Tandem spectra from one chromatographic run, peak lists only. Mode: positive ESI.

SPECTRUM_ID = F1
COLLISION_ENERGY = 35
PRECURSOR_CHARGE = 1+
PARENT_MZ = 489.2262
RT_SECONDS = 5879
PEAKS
471.3924 <30.4%>
470.4247 <10.7%>
465.2968 <11.3%>
457.9560 <30.2%>
453.3922 <20.3%>
452.2207 <15.6%>
443.3325 <22.0%>
439.2137 <33.3%>
426.3351 <10.5%>
412.1401 <16.1%>
401.6609 <10.8%>
400.9978 <16.1%>
389.2634 <23.1%>
383.2069 <100.0%>
379.2186 <19.7%>
369.0242 <45.2%>
312.9137 <12.8%>
304.8079 <14.8%>
293.2004 <60.9%>
265.1555 <12.3%>
247.2089 <27.1%>
229.0122 <28.2%>
//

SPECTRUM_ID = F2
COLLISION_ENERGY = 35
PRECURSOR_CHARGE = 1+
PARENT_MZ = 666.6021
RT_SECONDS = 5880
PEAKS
658.9105 <9.6%>
652.2008 <39.0%>
650.4784 <24.8%>
649.7873 <67.0%>
649.1288 <82.7%>
636.8670 <10.4%>
636.0391 <36.3%>
626.1905 <77.0%>
623.7316 <49.7%>
621.6235 <13.5%>
614.4156 <13.8%>
613.2200 <25.9%>
595.5571 <24.9%>
573.5206 <18.2%>
569.3065 <24.0%>
533.0313 <28.8%>
479.2289 <100.0%>
439.1741 <76.1%>
415.2262 <29.0%>
399.0237 <86.4%>
397.2457 <21.7%>
387.4176 <11.1%>
//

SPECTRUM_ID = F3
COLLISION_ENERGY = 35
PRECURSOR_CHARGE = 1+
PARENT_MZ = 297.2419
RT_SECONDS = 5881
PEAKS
279.1483 <100.0%>
256.9694 <1.2%>
255.8189 <1.5%>
253.2701 <3.2%>
243.2210 <1.5%>
239.1276 <29.3%>
227.2521 <1.2%>
223.2638 <1.9%>
221.0415 <3.1%>
212.9881 <1.8%>
211.1163 <5.1%>
203.2028 <1.9%>
201.1049 <1.6%>
197.0838 <19.6%>
162.9238 <1.2%>
155.0212 <1.3%>
152.9457 <2.5%>
139.0321 <10.3%>
109.0578 <1.4%>
97.1117 <1.3%>
//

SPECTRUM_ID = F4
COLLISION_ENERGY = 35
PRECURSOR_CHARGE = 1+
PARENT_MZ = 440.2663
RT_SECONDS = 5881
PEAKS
422.1535 <100.0%>
404.4769 <21.1%>
394.1271 <10.2%>
386.9296 <12.7%>
365.9426 <7.0%>
357.0899 <10.1%>
356.0423 <5.3%>
353.4340 <16.3%>
345.1060 <5.7%>
339.2730 <9.0%>
338.0838 <5.9%>
294.9618 <6.9%>
287.2542 <6.2%>
281.1950 <7.6%>
277.1959 <12.1%>
274.9309 <8.3%>
245.1756 <6.4%>
241.2751 <6.9%>
239.3034 <9.0%>
224.8562 <5.0%>
173.1012 <5.6%>
161.0724 <6.7%>
//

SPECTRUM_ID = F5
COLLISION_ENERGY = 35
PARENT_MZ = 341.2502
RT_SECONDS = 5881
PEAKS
323.2219 <100.0%>
314.0902 <1.4%>
305.3616 <3.2%>
299.2506 <2.7%>
295.3335 <3.3%>
266.8700 <2.1%>
259.2103 <1.5%>
257.2390 <1.6%>
255.0284 <1.2%>
253.2992 <2.9%>
223.0811 <1.6%>
210.9415 <4.2%>
186.9317 <1.5%>
169.1212 <4.3%>
157.0221 <1.2%>
149.0950 <2.9%>
146.9315 <1.5%>
142.9516 <1.5%>
130.8852 <1.8%>
121.0062 <2.3%>
//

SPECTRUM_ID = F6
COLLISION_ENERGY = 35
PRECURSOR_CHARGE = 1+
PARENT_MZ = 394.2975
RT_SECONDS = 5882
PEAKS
376.3252 <33.2%>
362.8780 <48.8%>
341.2564 <100.0%>
151.0365 <25.9%>
//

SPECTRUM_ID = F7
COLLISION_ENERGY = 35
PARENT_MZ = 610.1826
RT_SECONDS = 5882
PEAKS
592.5350 <7.6%>
591.4660 <22.8%>
576.9360 <8.6%>
568.6279 <7.3%>
563.5467 <2.1%>
551.3006 <2.4%>
550.4357 <6.4%>
542.6115 <1.7%>
506.4077 <1.4%>
488.4710 <3.4%>
435.2092 <1.8%>
415.2201 <2.8%>
370.9172 <9.8%>
369.2272 <2.6%>
363.2189 <2.1%>
355.1290 <100.0%>
343.1420 <4.1%>
307.7857 <4.2%>
284.9492 <5.7%>
281.1812 <12.6%>
271.9820 <1.5%>
267.0786 <16.1%>
//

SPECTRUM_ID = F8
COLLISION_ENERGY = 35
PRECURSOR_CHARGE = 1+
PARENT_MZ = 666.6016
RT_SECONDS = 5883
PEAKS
649.3016 <100.0%>
634.4185 <12.3%>
620.3321 <22.6%>
597.7905 <3.4%>
582.6575 <6.9%>
520.2770 <14.4%>
416.1212 <15.5%>
305.2985 <4.1%>
290.2283 <14.7%>
//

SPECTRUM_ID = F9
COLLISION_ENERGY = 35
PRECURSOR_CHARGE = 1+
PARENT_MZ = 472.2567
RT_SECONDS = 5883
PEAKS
455.2778 <19.5%>
454.3564 <100.0%>
453.5017 <26.2%>
442.9557 <15.8%>
440.9824 <77.8%>
430.7473 <16.0%>
428.2791 <13.2%>
423.1742 <12.0%>
422.4302 <82.4%>
419.4015 <12.8%>
418.7012 <34.3%>
411.7850 <16.5%>
398.4182 <13.8%>
376.1731 <18.0%>
329.8687 <15.8%>
327.1713 <14.9%>
309.2566 <12.8%>
306.8281 <14.7%>
306.2197 <17.2%>
253.1098 <20.6%>
190.8433 <11.8%>
185.2372 <23.7%>
//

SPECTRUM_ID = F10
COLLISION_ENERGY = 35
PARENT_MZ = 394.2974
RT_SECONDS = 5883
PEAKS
384.7701 <65.2%>
378.9153 <15.0%>
376.4052 <100.0%>
363.0592 <15.4%>
353.0401 <11.7%>
341.2702 <53.9%>
331.3927 <14.7%>
330.1006 <23.0%>
329.3510 <19.8%>
324.0637 <24.4%>
307.9958 <39.8%>
295.2897 <42.4%>
291.3481 <33.5%>
269.2157 <25.2%>
257.2401 <12.5%>
217.2704 <10.9%>
197.9740 <19.2%>
183.1934 <24.0%>
164.1065 <14.1%>
159.1406 <14.9%>
139.0876 <31.9%>
126.9531 <13.5%>
//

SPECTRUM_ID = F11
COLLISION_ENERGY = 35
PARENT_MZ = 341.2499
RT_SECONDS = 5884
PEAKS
325.0740 <1.1%>
324.2123 <2.6%>
323.2865 <100.0%>
305.3158 <2.1%>
301.0989 <1.1%>
296.9069 <1.9%>
295.2553 <2.1%>
281.2947 <1.6%>
247.1888 <4.4%>
241.2021 <1.1%>
231.1792 <1.2%>
211.0023 <3.3%>
205.1548 <1.2%>
203.1734 <1.1%>
191.1508 <1.6%>
183.0850 <1.9%>
169.1239 <1.3%>
120.9624 <1.7%>
111.0142 <1.1%>
109.0044 <1.1%>
//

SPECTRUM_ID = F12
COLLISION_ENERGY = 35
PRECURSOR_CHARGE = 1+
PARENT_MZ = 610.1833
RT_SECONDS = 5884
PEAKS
592.9190 <4.9%>
591.5385 <12.5%>
576.5798 <1.1%>
573.7857 <1.8%>
567.3358 <2.6%>
543.7155 <1.8%>
542.0789 <2.6%>
489.9833 <2.3%>
485.8068 <3.4%>
411.3151 <1.4%>
355.1492 <100.0%>
334.3695 <1.7%>
280.9470 <1.7%>
252.1038 <2.6%>
//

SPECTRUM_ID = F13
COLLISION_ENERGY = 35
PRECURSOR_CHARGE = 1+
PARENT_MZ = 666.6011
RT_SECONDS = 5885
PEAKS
648.5329 <100.0%>
647.3762 <12.2%>
638.8762 <17.9%>
635.2607 <30.6%>
625.3538 <18.1%>
623.1293 <10.1%>
621.5428 <37.1%>
619.8144 <13.5%>
617.6475 <25.1%>
613.0772 <17.4%>
612.3677 <10.8%>
610.5443 <23.7%>
606.9174 <10.7%>
592.3102 <9.3%>
582.3366 <34.2%>
505.1175 <15.0%>
492.4180 <28.3%>
489.4049 <14.5%>
431.1534 <8.6%>
382.0195 <21.0%>
349.7854 <16.3%>
213.1768 <12.8%>
//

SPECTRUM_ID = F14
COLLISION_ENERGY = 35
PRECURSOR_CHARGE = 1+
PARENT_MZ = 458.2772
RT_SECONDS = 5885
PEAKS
456.0732 <10.6%>
441.2848 <13.6%>
440.3227 <100.0%>
439.3250 <53.9%>
429.7372 <17.6%>
424.1141 <16.4%>
423.3390 <17.1%>
416.7442 <33.6%>
408.4886 <20.9%>
391.2984 <14.2%>
379.2704 <9.7%>
377.2361 <11.2%>
371.2603 <12.5%>
338.7730 <12.6%>
316.7623 <10.2%>
279.1751 <16.1%>
254.9879 <33.4%>
226.0512 <13.2%>
225.0631 <10.8%>
207.0598 <41.6%>
184.9541 <14.6%>
142.9565 <8.7%>
//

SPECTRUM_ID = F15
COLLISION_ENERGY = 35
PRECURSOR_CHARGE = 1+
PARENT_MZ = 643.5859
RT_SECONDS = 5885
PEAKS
628.0295 <5.2%>
627.3121 <100.0%>
626.3999 <16.1%>
625.4911 <7.7%>
613.1254 <30.7%>
609.3469 <15.6%>
608.1011 <7.5%>
603.2235 <9.1%>
593.0244 <26.2%>
580.4207 <15.4%>
563.6500 <13.8%>
523.1988 <16.8%>
503.2437 <11.9%>
500.5624 <14.3%>
488.0817 <2.1%>
431.4032 <5.0%>
427.1722 <10.1%>
425.3283 <6.8%>
401.1897 <18.7%>
393.0103 <2.8%>
279.0608 <6.5%>
//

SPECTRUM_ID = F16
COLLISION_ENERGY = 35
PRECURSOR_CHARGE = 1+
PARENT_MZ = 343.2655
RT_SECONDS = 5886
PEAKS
325.2937 <100.0%>
307.1110 <6.5%>
297.0492 <2.2%>
284.3124 <1.1%>
272.9028 <2.0%>
249.3004 <1.9%>
181.0771 <1.1%>
175.0305 <1.2%>
166.9875 <1.4%>
147.0395 <2.8%>
129.0606 <1.4%>
//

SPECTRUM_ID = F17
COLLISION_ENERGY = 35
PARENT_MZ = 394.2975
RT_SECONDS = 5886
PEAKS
377.4613 <100.0%>
376.3578 <26.6%>
358.9397 <35.3%>
345.2564 <5.5%>
344.3738 <6.4%>
334.2008 <16.6%>
324.2291 <9.6%>
322.9480 <11.0%>
318.1691 <17.3%>
254.1811 <8.9%>
245.9427 <27.1%>
245.1358 <4.5%>
237.2044 <3.3%>
227.1977 <6.7%>
218.9961 <5.3%>
181.0487 <12.0%>
167.0381 <15.6%>
//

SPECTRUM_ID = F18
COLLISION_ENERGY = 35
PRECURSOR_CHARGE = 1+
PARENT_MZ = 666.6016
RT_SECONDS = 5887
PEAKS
649.2321 <16.4%>
648.0587 <100.0%>
631.1714 <10.2%>
630.5440 <15.1%>
625.2950 <5.9%>
616.8191 <4.8%>
615.0827 <4.6%>
612.3660 <13.1%>
592.0645 <16.5%>
590.1450 <31.0%>
580.2202 <20.7%>
576.8690 <16.4%>
566.4689 <8.4%>
557.5605 <4.2%>
553.9380 <7.0%>
521.5046 <10.0%>
457.8432 <2.2%>
445.2497 <19.1%>
357.0188 <3.9%>
339.2610 <8.8%>
291.2394 <30.9%>
192.0300 <3.2%>
//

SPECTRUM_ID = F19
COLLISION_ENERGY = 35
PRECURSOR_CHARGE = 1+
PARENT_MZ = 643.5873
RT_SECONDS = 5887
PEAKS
627.7093 <7.6%>
626.3100 <12.2%>
625.3051 <100.0%>
624.2100 <6.5%>
602.1061 <30.3%>
593.9670 <17.0%>
589.2489 <15.5%>
585.6459 <17.9%>
569.4719 <13.0%>
568.4871 <15.6%>
565.1979 <7.3%>
545.0121 <16.4%>
502.6013 <43.2%>
497.2569 <32.3%>
488.1448 <45.2%>
434.0599 <14.7%>
430.8395 <11.5%>
389.3953 <12.9%>
371.9833 <8.1%>
310.1065 <19.9%>
291.2676 <9.0%>
222.0321 <8.4%>
//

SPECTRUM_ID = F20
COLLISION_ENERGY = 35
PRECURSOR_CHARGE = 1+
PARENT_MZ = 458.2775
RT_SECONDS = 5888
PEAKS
441.2669 <29.7%>
440.1270 <100.0%>
439.4212 <33.8%>
429.7488 <5.9%>
426.9505 <24.3%>
425.3012 <10.3%>
417.3607 <6.1%>
414.7414 <15.2%>
409.4064 <19.8%>
408.6606 <11.2%>
400.3289 <20.5%>
399.2610 <10.2%>
370.3241 <10.4%>
369.4088 <16.3%>
348.8959 <5.7%>
332.2723 <12.4%>
327.2566 <6.2%>
315.0213 <9.1%>
226.8636 <6.4%>
181.1387 <7.8%>
150.8542 <7.8%>
130.8833 <7.4%>
//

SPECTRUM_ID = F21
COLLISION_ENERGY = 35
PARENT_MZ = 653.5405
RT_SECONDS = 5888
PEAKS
636.8732 <51.9%>
635.6719 <100.0%>
617.1497 <4.9%>
607.0349 <5.1%>
599.7731 <9.9%>
583.5925 <4.7%>
549.0834 <27.2%>
541.4910 <9.7%>
475.0607 <13.9%>
471.2399 <5.2%>
457.5164 <6.1%>
445.2239 <7.0%>
443.4683 <8.3%>
439.2570 <6.6%>
415.0519 <17.6%>
403.3570 <5.1%>
401.3603 <9.9%>
389.1850 <5.4%>
385.3629 <6.7%>
383.1606 <9.5%>
281.0699 <7.6%>
265.2267 <9.3%>
//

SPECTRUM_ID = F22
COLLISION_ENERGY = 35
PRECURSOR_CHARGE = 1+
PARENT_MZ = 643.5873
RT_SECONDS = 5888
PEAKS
629.4725 <12.8%>
627.7007 <25.2%>
626.9852 <100.0%>
609.2360 <20.7%>
608.1152 <5.2%>
602.3249 <8.2%>
601.1462 <18.0%>
599.8911 <17.6%>
598.9559 <6.7%>
585.7422 <8.5%>
563.3008 <9.5%>
523.2711 <46.1%>
501.5879 <4.5%>
482.0062 <26.6%>
467.3075 <14.7%>
464.1408 <13.9%>
456.2873 <20.0%>
382.8325 <11.3%>
339.1658 <8.3%>
309.1448 <6.5%>
257.3112 <18.1%>
249.2797 <19.8%>
//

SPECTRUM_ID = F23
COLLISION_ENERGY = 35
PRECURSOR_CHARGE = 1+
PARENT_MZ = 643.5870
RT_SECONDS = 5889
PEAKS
626.2830 <21.6%>
625.5728 <100.0%>
624.6792 <20.9%>
615.5043 <16.3%>
614.5902 <15.6%>
612.6281 <8.3%>
607.3425 <19.8%>
594.3066 <35.4%>
590.2378 <37.6%>
584.8932 <9.4%>
572.6755 <49.3%>
565.1791 <14.9%>
549.9461 <62.4%>
537.6583 <21.6%>
519.7756 <10.5%>
517.1412 <5.6%>
489.1958 <6.1%>
452.5256 <9.3%>
445.8194 <13.5%>
393.1014 <9.3%>
355.1288 <10.9%>
351.4251 <20.0%>
//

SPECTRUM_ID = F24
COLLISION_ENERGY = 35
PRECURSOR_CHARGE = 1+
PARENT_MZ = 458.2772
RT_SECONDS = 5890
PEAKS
440.2584 <100.0%>
439.4305 <98.2%>
426.8935 <21.4%>
411.7475 <12.3%>
409.1781 <39.4%>
407.0869 <7.2%>
404.9196 <13.3%>
404.1650 <18.6%>
390.7054 <6.6%>
389.9427 <12.1%>
383.2733 <10.2%>
373.1413 <24.9%>
346.9225 <9.9%>
329.1072 <12.5%>
259.0672 <29.9%>
253.2748 <9.0%>
207.8086 <12.9%>
185.0132 <14.8%>
175.1072 <21.1%>
172.9340 <8.2%>
161.0327 <31.9%>
127.1246 <25.1%>
//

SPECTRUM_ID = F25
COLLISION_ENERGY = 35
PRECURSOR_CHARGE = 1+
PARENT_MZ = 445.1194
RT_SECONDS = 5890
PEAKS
429.0044 <100.0%>
427.2928 <3.4%>
426.2503 <3.9%>
399.3472 <1.2%>
358.4400 <1.2%>
357.3427 <1.4%>
340.9903 <9.5%>
//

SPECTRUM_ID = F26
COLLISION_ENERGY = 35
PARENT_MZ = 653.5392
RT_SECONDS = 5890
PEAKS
636.9256 <100.0%>
635.4547 <46.1%>
599.7846 <3.6%>
592.2561 <6.7%>
552.5073 <4.7%>
548.9670 <15.5%>
541.5098 <7.8%>
523.6880 <3.1%>
475.1465 <8.9%>
428.6965 <3.1%>
425.3589 <3.4%>
417.4798 <2.6%>
415.0941 <26.1%>
403.2502 <3.8%>
400.6528 <9.9%>
385.3619 <8.6%>
383.3909 <17.9%>
372.1755 <4.8%>
281.2679 <8.0%>
273.0234 <5.5%>
240.1950 <5.7%>
233.1280 <4.5%>
//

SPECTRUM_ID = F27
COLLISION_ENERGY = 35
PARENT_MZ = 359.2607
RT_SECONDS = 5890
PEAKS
341.3970 <100.0%>
323.3288 <5.3%>
318.1189 <1.7%>
315.3467 <2.3%>
314.7447 <1.8%>
313.1090 <1.3%>
310.1147 <3.2%>
270.9349 <1.2%>
265.1969 <14.9%>
251.2785 <18.9%>
247.3015 <1.4%>
218.9583 <1.7%>
133.1175 <1.1%>
120.9578 <1.7%>
//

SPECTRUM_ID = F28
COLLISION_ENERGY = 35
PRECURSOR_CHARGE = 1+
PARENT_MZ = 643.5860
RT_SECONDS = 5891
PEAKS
626.4821 <100.0%>
625.5704 <71.4%>
612.3338 <15.3%>
598.0367 <10.3%>
593.8246 <21.2%>
569.3178 <18.2%>
561.4544 <16.3%>
557.2563 <31.8%>
555.5601 <23.1%>
499.4722 <29.2%>
483.2509 <20.9%>
476.5620 <16.8%>
456.6867 <32.8%>
455.3400 <5.9%>
445.1645 <69.3%>
432.8439 <23.3%>
426.0418 <16.3%>
393.7322 <13.8%>
372.1652 <7.3%>
355.3887 <17.3%>
319.7040 <8.6%>
//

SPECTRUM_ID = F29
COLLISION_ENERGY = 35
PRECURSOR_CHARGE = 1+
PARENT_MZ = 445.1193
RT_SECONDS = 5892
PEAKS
429.0000 <100.0%>
427.3543 <3.2%>
426.3381 <2.9%>
358.7586 <2.4%>
341.0702 <10.9%>
//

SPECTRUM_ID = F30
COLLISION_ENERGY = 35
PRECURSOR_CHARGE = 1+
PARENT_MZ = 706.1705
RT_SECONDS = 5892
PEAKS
696.9653 <59.0%>
687.4750 <52.0%>
659.4861 <100.0%>
638.4213 <36.5%>
634.3900 <54.1%>
563.1145 <26.4%>
374.8871 <19.7%>
362.4255 <18.3%>
348.9827 <23.1%>
345.1161 <23.6%>
//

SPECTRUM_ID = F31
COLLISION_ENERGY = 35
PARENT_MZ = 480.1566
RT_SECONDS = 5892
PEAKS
463.5641 <100.0%>
461.4775 <77.7%>
452.3722 <17.1%>
448.7439 <12.9%>
445.3725 <79.6%>
444.4834 <17.4%>
443.4064 <31.9%>
439.3082 <23.8%>
434.6585 <36.7%>
431.4097 <18.8%>
429.3895 <19.1%>
413.1702 <12.9%>
348.4198 <11.4%>
334.2499 <25.2%>
316.3115 <10.5%>
301.3570 <19.8%>
283.1083 <12.9%>
281.9338 <15.9%>
239.1289 <8.0%>
210.2327 <14.8%>
189.7797 <9.4%>
164.8733 <11.3%>
//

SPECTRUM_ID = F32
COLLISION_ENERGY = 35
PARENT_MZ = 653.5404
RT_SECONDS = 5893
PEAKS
637.0784 <85.7%>
636.1218 <9.7%>
635.3966 <100.0%>
611.7249 <13.2%>
599.5950 <9.4%>
594.5312 <11.0%>
586.1464 <5.3%>
548.6249 <8.9%>
519.9557 <6.8%>
461.1415 <10.0%>
457.3230 <5.4%>
445.4505 <7.3%>
443.3945 <11.8%>
417.7429 <5.8%>
415.1503 <17.6%>
407.3626 <5.7%>
403.3991 <18.0%>
401.4951 <8.3%>
400.2403 <6.2%>
387.2880 <11.5%>
205.0339 <6.7%>
201.0723 <5.3%>
//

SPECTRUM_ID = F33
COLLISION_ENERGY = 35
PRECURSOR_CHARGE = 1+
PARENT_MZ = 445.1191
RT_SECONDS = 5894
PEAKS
429.0133 <100.0%>
427.4468 <1.3%>
394.9552 <1.5%>
341.1072 <10.4%>
//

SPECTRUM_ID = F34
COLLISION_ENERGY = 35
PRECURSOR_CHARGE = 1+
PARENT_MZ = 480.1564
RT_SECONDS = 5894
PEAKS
464.4677 <32.4%>
463.4288 <54.5%>
462.4162 <100.0%>
461.1817 <78.5%>
449.1448 <13.7%>
444.9527 <21.5%>
444.3375 <18.0%>
443.3324 <34.2%>
436.3394 <32.2%>
433.3049 <24.2%>
430.8812 <45.1%>
426.4475 <22.4%>
417.4822 <32.2%>
413.2520 <42.3%>
393.8658 <20.9%>
375.1302 <57.4%>
313.1865 <21.9%>
296.8681 <16.8%>
290.1926 <16.2%>
222.9424 <29.5%>
192.0404 <13.7%>
187.1017 <14.4%>
//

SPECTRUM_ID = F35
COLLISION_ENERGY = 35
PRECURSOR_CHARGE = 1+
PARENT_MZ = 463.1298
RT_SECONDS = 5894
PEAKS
447.3141 <8.7%>
445.0420 <100.0%>
444.3040 <23.5%>
434.9647 <15.3%>
431.8710 <6.5%>
428.9075 <6.5%>
403.3041 <22.4%>
396.8820 <7.7%>
379.3170 <5.9%>
378.2791 <6.6%>
371.1694 <8.1%>
363.3688 <23.4%>
353.1396 <7.6%>
338.8489 <6.5%>
335.0861 <7.4%>
305.2177 <8.1%>
285.1817 <6.1%>
281.1326 <12.3%>
238.9213 <6.8%>
223.1003 <26.7%>
189.0467 <6.0%>
187.0115 <9.9%>
//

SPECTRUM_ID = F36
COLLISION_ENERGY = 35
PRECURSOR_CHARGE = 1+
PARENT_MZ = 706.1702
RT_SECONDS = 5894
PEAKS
689.9559 <15.6%>
688.4883 <68.5%>
687.4872 <100.0%>
669.8192 <27.2%>
664.8856 <9.8%>
664.2113 <27.1%>
660.1229 <37.5%>
656.1427 <22.1%>
652.9622 <95.2%>
636.6446 <38.3%>
633.8388 <35.8%>
612.2752 <19.3%>
545.6245 <20.2%>
532.4182 <31.3%>
525.4296 <22.5%>
483.4735 <38.4%>
438.8021 <15.7%>
405.1744 <14.7%>
395.9553 <34.4%>
371.1264 <21.3%>
311.8517 <47.9%>
245.8161 <17.7%>
//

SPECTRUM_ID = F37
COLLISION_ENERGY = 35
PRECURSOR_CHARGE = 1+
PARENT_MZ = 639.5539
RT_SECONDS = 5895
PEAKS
621.5714 <100.0%>
620.1258 <3.8%>
611.5381 <28.6%>
607.9772 <28.6%>
603.2530 <7.7%>
593.0621 <10.8%>
576.0521 <13.8%>
553.9451 <15.1%>
545.1280 <7.0%>
527.9230 <8.6%>
486.9515 <4.5%>
446.8032 <4.8%>
407.0550 <54.2%>
389.3217 <59.8%>
388.6549 <6.7%>
387.2447 <35.5%>
373.4392 <10.6%>
369.2645 <14.3%>
359.0707 <4.0%>
312.6810 <12.1%>
301.3472 <13.5%>
248.8331 <14.1%>
//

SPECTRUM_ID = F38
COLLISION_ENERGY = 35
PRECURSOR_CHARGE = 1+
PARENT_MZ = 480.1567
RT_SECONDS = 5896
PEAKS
471.3376 <19.9%>
463.3175 <36.2%>
462.5645 <100.0%>
461.4253 <68.8%>
444.9616 <54.3%>
435.5218 <9.4%>
431.3484 <10.3%>
427.1917 <38.0%>
424.3650 <20.7%>
422.0489 <22.9%>
421.1972 <14.6%>
392.1732 <12.2%>
383.1187 <10.2%>
319.0502 <8.7%>
317.0825 <7.0%>
303.3665 <27.1%>
297.2233 <15.9%>
294.0874 <6.8%>
281.0176 <7.0%>
271.0422 <26.0%>
247.1739 <11.0%>
225.2327 <8.5%>
//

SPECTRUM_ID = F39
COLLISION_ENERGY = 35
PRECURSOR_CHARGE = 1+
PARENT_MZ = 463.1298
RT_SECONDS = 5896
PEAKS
446.9650 <5.2%>
445.1114 <100.0%>
439.7586 <9.2%>
428.9509 <19.4%>
427.2281 <11.3%>
418.2356 <8.9%>
409.9543 <6.2%>
370.9432 <29.2%>
367.2908 <6.2%>
355.3658 <6.2%>
339.7179 <6.2%>
328.0140 <13.5%>
315.2146 <7.7%>
253.2529 <7.3%>
248.9386 <5.0%>
219.2600 <4.5%>
208.7630 <12.7%>
192.7995 <8.3%>
185.1444 <16.2%>
177.1489 <5.2%>
157.8839 <5.6%>
151.1466 <6.7%>
//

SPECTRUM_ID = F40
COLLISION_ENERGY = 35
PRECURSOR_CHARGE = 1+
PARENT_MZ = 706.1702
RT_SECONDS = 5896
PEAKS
688.5917 <78.7%>
687.9200 <37.3%>
676.4677 <14.3%>
671.5077 <17.3%>
670.3915 <86.8%>
664.4464 <18.2%>
659.8425 <43.7%>
656.2373 <33.2%>
652.9473 <100.0%>
636.5037 <58.8%>
617.3637 <55.1%>
614.1483 <51.7%>
586.8283 <14.3%>
523.1668 <26.1%>
519.2416 <15.7%>
452.9093 <13.4%>
431.0558 <13.5%>
407.7301 <25.4%>
380.0048 <12.7%>
364.1506 <18.0%>
281.1660 <24.5%>
255.2030 <13.5%>
//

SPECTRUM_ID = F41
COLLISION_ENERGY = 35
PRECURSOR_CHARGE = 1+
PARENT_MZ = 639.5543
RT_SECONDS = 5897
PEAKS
622.9770 <10.0%>
621.5620 <83.2%>
612.1738 <7.6%>
611.3964 <23.7%>
608.6155 <3.5%>
598.0789 <6.0%>
593.2368 <7.8%>
585.5516 <3.9%>
583.1285 <5.0%>
572.2131 <5.5%>
569.6266 <3.4%>
526.8951 <3.8%>
428.3085 <5.6%>
421.9305 <4.4%>
406.7639 <19.1%>
401.2531 <3.6%>
399.4228 <4.3%>
389.3016 <100.0%>
373.4607 <3.5%>
372.7256 <6.0%>
371.3493 <24.1%>
257.2370 <6.2%>
//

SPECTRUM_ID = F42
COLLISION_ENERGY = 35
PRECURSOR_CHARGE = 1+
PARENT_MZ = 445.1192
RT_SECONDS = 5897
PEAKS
430.1094 <100.0%>
428.9995 <41.2%>
427.3221 <2.1%>
342.0425 <6.3%>
341.1018 <4.2%>
//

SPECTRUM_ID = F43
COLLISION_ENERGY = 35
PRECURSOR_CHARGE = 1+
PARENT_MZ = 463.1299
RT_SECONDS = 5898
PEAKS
453.4592 <8.4%>
445.7981 <3.9%>
445.0185 <100.0%>
434.4229 <4.1%>
417.6763 <3.6%>
412.6549 <6.9%>
406.9297 <5.7%>
393.0570 <3.4%>
370.8207 <7.1%>
355.2339 <3.6%>
352.7982 <7.3%>
334.1672 <4.0%>
302.2755 <8.6%>
301.2441 <5.3%>
297.1022 <14.6%>
281.2881 <12.8%>
265.1535 <3.6%>
260.9809 <4.4%>
253.2087 <3.6%>
231.0753 <3.2%>
208.2324 <5.7%>
199.9832 <4.8%>
//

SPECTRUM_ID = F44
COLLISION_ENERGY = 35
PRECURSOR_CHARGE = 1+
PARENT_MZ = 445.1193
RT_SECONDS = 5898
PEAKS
430.0352 <100.0%>
428.9854 <53.6%>
427.4424 <2.9%>
389.2336 <1.4%>
342.0939 <8.1%>
341.0197 <5.0%>
//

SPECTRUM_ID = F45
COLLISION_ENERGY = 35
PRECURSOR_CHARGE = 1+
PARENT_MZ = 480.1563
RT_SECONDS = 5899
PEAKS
464.5011 <18.1%>
463.5346 <100.0%>
462.4024 <14.2%>
446.2408 <5.3%>
445.5218 <18.6%>
440.4286 <5.8%>
439.7283 <20.4%>
439.0240 <16.3%>
436.3432 <6.0%>
424.8767 <5.4%>
421.4124 <12.0%>
420.2260 <28.2%>
417.2798 <6.5%>
395.1795 <4.7%>
385.0310 <11.7%>
379.2652 <16.9%>
371.9778 <4.0%>
353.0279 <7.0%>
339.3292 <6.7%>
299.8220 <6.5%>
284.7715 <7.0%>
283.7688 <5.4%>
//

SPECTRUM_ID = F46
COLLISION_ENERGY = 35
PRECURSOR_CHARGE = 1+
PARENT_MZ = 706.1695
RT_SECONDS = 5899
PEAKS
689.8327 <84.6%>
688.4174 <100.0%>
671.6330 <59.4%>
670.8892 <56.5%>
663.4106 <51.6%>
657.8404 <32.2%>
654.2650 <54.0%>
653.4880 <59.0%>
646.1777 <35.7%>
637.2170 <58.8%>
633.5454 <25.9%>
616.0497 <27.0%>
596.2025 <33.7%>
566.2164 <38.1%>
562.6732 <24.9%>
488.4349 <18.2%>
473.9550 <47.4%>
455.4869 <20.6%>
349.2440 <19.4%>
347.3107 <50.0%>
324.9852 <17.9%>
316.3757 <36.2%>
//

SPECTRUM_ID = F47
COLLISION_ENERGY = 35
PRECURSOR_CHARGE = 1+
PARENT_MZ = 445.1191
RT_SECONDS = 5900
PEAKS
430.0573 <100.0%>
429.0797 <63.6%>
427.1905 <1.6%>
342.0526 <8.6%>
341.2039 <6.4%>
//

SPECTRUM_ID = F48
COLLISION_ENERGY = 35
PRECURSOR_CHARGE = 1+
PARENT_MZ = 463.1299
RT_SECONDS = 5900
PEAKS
454.9647 <44.8%>
446.0311 <100.0%>
436.1488 <18.1%>
428.8495 <32.6%>
421.3326 <14.7%>
418.3068 <20.0%>
411.4629 <8.1%>
401.0946 <9.6%>
372.3417 <7.1%>
371.7228 <28.7%>
371.0896 <6.6%>
366.1253 <11.6%>
356.3226 <16.0%>
329.9091 <29.0%>
313.1740 <5.9%>
309.1360 <10.6%>
297.2218 <18.9%>
289.0178 <22.9%>
271.2261 <15.1%>
254.2561 <6.2%>
212.8090 <27.5%>
191.1271 <24.1%>
//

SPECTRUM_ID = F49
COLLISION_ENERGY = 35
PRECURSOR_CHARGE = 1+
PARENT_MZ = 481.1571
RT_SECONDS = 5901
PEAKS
466.1907 <11.2%>
464.0966 <22.0%>
463.2752 <100.0%>
462.4201 <48.2%>
452.3482 <19.0%>
449.1881 <30.7%>
447.5330 <13.1%>
445.3664 <8.4%>
440.1056 <9.9%>
431.8257 <10.7%>
407.4429 <9.9%>
405.1898 <9.9%>
404.2011 <8.1%>
393.1496 <18.5%>
376.6941 <7.7%>
362.0409 <12.6%>
351.4031 <10.0%>
347.0963 <10.6%>
330.0602 <13.4%>
325.2483 <12.1%>
278.9122 <9.2%>
270.9594 <9.5%>
//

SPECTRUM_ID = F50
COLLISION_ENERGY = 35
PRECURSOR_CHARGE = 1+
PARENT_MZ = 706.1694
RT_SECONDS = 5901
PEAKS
688.6810 <100.0%>
674.4235 <41.5%>
671.6967 <33.3%>
670.8759 <55.2%>
664.7983 <25.7%>
661.3903 <68.6%>
660.4576 <51.7%>
657.1808 <38.9%>
653.7000 <69.1%>
647.5565 <25.6%>
639.3245 <44.2%>
626.0402 <16.6%>
615.8742 <21.4%>
603.4421 <20.3%>
600.6561 <15.7%>
575.4507 <64.2%>
563.2925 <24.8%>
544.6130 <34.6%>
528.3431 <20.8%>
403.2463 <17.3%>
389.3651 <31.8%>
204.7852 <24.3%>
//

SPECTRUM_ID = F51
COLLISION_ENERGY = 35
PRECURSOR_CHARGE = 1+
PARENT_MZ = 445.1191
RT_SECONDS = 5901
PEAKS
431.1411 <100.0%>
430.1101 <33.3%>
360.1834 <1.3%>
343.1006 <6.1%>
342.3170 <3.2%>
341.1133 <1.4%>
//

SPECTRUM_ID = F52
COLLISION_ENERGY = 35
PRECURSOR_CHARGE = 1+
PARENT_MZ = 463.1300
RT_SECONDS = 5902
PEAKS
447.5479 <5.6%>
446.0922 <100.0%>
445.2255 <60.3%>
432.7308 <7.5%>
429.3014 <14.8%>
428.1915 <14.1%>
415.0883 <46.7%>
411.4761 <25.3%>
404.9742 <5.9%>
385.1824 <8.7%>
378.4386 <14.2%>
372.1954 <20.7%>
299.2969 <12.5%>
297.9829 <28.0%>
289.1832 <15.9%>
255.8931 <5.1%>
242.0959 <8.7%>
231.1607 <5.7%>
222.7579 <9.8%>
221.7430 <6.5%>
212.9626 <6.2%>
137.0780 <10.6%>
//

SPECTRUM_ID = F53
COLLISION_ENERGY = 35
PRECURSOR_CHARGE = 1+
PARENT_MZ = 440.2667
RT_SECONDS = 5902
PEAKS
430.9115 <21.1%>
422.2823 <100.0%>
404.9441 <19.6%>
404.1505 <9.8%>
393.6683 <18.1%>
386.7595 <5.9%>
373.0689 <12.9%>
365.8940 <6.1%>
365.2320 <11.2%>
353.2838 <40.4%>
330.2857 <7.7%>
315.1094 <13.0%>
255.2182 <15.2%>
241.0917 <21.6%>
235.2859 <13.5%>
230.9486 <11.6%>
225.2616 <12.9%>
223.1582 <4.7%>
199.1792 <6.0%>
173.9566 <21.5%>
171.1680 <13.8%>
155.1006 <25.1%>
//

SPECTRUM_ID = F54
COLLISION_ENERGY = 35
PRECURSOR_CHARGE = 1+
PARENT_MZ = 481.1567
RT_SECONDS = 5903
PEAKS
464.0136 <11.6%>
463.1354 <100.0%>
457.3917 <22.2%>
447.1528 <12.1%>
445.7544 <17.7%>
440.1996 <37.5%>
435.1929 <9.4%>
421.2007 <13.8%>
410.4272 <10.0%>
409.1375 <15.6%>
402.1502 <7.9%>
394.0759 <8.3%>
378.9515 <6.5%>
375.8608 <15.5%>
368.8181 <11.5%>
333.0888 <15.3%>
329.7518 <12.3%>
309.3264 <17.3%>
297.7502 <6.5%>
270.2233 <11.5%>
251.0964 <7.5%>
209.2118 <9.9%>
//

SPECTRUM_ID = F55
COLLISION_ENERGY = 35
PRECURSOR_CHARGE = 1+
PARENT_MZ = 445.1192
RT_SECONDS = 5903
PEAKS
431.0228 <100.0%>
429.9621 <33.9%>
428.4758 <1.1%>
343.0423 <8.7%>
342.1050 <1.6%>
341.1339 <1.7%>
//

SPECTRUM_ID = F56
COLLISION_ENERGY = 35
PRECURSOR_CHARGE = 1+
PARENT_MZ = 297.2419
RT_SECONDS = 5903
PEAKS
281.1041 <70.7%>
279.1415 <100.0%>
261.0990 <3.4%>
255.1997 <2.1%>
253.1485 <2.6%>
251.1924 <1.4%>
239.2068 <21.9%>
237.2088 <1.3%>
228.9478 <1.2%>
221.1758 <3.2%>
213.1325 <2.8%>
211.1209 <2.8%>
197.0208 <18.9%>
187.1627 <1.1%>
167.1089 <1.3%>
153.0268 <1.7%>
151.0305 <2.1%>
139.0042 <4.2%>
124.8915 <1.1%>
109.0619 <1.5%>
//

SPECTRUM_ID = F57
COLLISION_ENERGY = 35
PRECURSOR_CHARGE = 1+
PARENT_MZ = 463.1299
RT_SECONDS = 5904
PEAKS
445.7705 <100.0%>
422.9706 <4.5%>
418.6739 <9.4%>
417.7850 <15.9%>
415.4464 <20.3%>
411.1311 <5.0%>
407.7131 <10.3%>
397.2120 <7.3%>
396.3801 <7.9%>
386.4595 <4.6%>
383.4231 <7.4%>
376.3024 <6.1%>
371.7914 <52.7%>
362.2293 <5.9%>
356.3968 <9.2%>
329.1269 <25.0%>
315.2150 <7.6%>
298.0226 <40.1%>
293.2601 <9.7%>
282.3268 <20.3%>
234.9392 <5.8%>
170.8608 <15.2%>
//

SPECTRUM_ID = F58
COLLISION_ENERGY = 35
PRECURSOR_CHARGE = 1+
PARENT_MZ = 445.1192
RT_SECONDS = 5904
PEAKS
431.1084 <100.0%>
430.1540 <36.9%>
428.9485 <1.1%>
361.0769 <1.1%>
359.9464 <2.2%>
343.1072 <8.8%>
342.1103 <3.7%>
341.1691 <2.1%>
//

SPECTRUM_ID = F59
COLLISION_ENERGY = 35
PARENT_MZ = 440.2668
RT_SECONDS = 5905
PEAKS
422.2003 <100.0%>
404.9379 <8.5%>
399.7864 <16.0%>
391.1955 <20.6%>
386.8841 <31.0%>
368.9775 <18.0%>
366.0358 <4.8%>
361.9995 <3.4%>
357.2777 <7.8%>
239.3008 <5.2%>
235.0887 <7.6%>
233.7994 <20.5%>
233.1297 <7.3%>
225.1368 <20.8%>
211.7596 <6.8%>
197.1519 <7.8%>
190.8503 <17.4%>
189.1163 <8.4%>
158.9543 <2.4%>
150.9563 <16.2%>
133.1782 <13.1%>
//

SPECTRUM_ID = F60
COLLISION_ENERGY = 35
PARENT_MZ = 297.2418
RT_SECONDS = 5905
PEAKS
281.1195 <82.1%>
279.1330 <100.0%>
261.1398 <2.5%>
255.1250 <3.0%>
253.2620 <5.2%>
239.2315 <33.7%>
237.2104 <2.5%>
225.1581 <1.4%>
221.1350 <5.9%>
210.9985 <1.6%>
208.9141 <3.3%>
203.1633 <1.1%>
197.0262 <24.3%>
192.1352 <1.1%>
190.9988 <1.2%>
168.9492 <1.5%>
164.9842 <1.2%>
148.8847 <1.2%>
139.1064 <3.9%>
108.9181 <2.4%>
//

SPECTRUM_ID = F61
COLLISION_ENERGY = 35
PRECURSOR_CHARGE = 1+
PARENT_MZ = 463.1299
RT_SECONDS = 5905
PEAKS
447.2868 <100.0%>
445.3484 <25.3%>
433.2387 <15.8%>
430.1928 <31.3%>
429.5251 <22.8%>
428.8569 <29.7%>
416.2094 <83.3%>
415.0829 <36.6%>
411.6923 <16.3%>
401.4257 <13.0%>
373.0650 <26.9%>
345.0914 <27.6%>
304.3756 <22.7%>
298.9916 <48.7%>
292.8828 <26.7%>
283.0052 <16.4%>
269.8619 <29.0%>
267.0650 <14.6%>
237.2727 <12.0%>
215.2129 <25.9%>
193.0052 <20.7%>
148.9874 <14.9%>
//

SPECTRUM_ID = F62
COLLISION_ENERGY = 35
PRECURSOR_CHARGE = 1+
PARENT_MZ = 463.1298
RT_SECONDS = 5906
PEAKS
447.8476 <30.2%>
447.1051 <100.0%>
446.4408 <61.1%>
433.1939 <18.6%>
420.3913 <9.0%>
419.2366 <43.9%>
418.1103 <9.5%>
415.3803 <25.7%>
406.2575 <11.9%>
401.4775 <15.3%>
397.0415 <21.8%>
379.0609 <12.3%>
353.2661 <10.2%>
329.3154 <9.8%>
311.3636 <8.6%>
299.0994 <29.7%>
283.2561 <28.3%>
279.1728 <9.0%>
265.2536 <9.2%>
214.9922 <12.2%>
159.1474 <9.3%>
148.1552 <20.3%>
//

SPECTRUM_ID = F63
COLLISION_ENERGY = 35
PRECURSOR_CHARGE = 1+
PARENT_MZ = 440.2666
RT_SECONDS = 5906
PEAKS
423.2457 <6.9%>
422.1793 <100.0%>
421.4146 <10.6%>
405.0620 <11.6%>
399.1956 <7.9%>
391.1215 <8.1%>
387.3131 <5.9%>
385.7799 <9.0%>
383.0950 <6.7%>
365.7396 <6.1%>
357.3024 <10.4%>
348.3066 <10.2%>
325.4026 <7.4%>
287.2915 <5.1%>
238.9420 <5.9%>
229.1283 <5.9%>
227.1664 <6.1%>
223.0524 <7.4%>
212.8963 <7.2%>
184.8752 <6.3%>
181.0096 <5.6%>
161.1310 <6.6%>
//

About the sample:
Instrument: LTQ-FT (Thermo Fisher Scientific)
Sample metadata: blank injection
Data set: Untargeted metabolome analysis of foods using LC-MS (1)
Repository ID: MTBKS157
